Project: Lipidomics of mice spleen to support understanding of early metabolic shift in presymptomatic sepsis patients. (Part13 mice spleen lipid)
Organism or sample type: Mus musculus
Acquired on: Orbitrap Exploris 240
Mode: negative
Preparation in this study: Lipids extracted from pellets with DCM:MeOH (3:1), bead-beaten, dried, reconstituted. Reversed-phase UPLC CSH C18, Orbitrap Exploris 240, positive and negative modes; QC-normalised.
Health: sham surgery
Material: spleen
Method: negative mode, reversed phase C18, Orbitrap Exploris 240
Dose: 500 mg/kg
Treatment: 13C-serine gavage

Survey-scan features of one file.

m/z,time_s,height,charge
671.099,491,2.4e5,1
933.578,491,2.3e5,-
736.549,491,1.6e5,-
920.082,491,1.5e5,-
984.088,491,1.5e5,-
655.088,491,1.4e5,-
854.591,491,7.5e5,1
796.597,491,4.2e5,-
860.185,491,3.4e5,-
743.208,491,2.8e5,-
653.087,491,2.6e5,-
930.111,491,2.3e5,1
982.089,491,1.9e5,-
929.072,491,1.6e5,-
849.563,491,1.5e5,-
960.051,492,2.8e5,1
958.055,492,2.4e5,1
745.050,492,1.6e5,-
912.454,492,1.1e5,-
936.103,493,8.3e5,1
861.184,493,3.1e5,1
787.575,493,2.0e5,-
918.206,493,1.8e5,1
862.596,493,8.2e5,1
878.551,493,1.5e5,-
983.089,493,1.4e5,-
892.171,494,3.6e5,-
844.473,494,2.2e5,-
782.494,494,2.2e5,1
896.562,494,1.7e5,1
1146.096,494,1.5e5,-
790.558,495,2.7e5,-
940.523,495,1.1e5,-
1055.151,495,1.1e5,-
879.194,495,4.0e5,1
791.546,495,1.9e5,-
884.053,495,1.5e5,-
877.120,496,1.6e5,1
1074.416,496,1.5e5,-
294.885,496,1.2e5,-
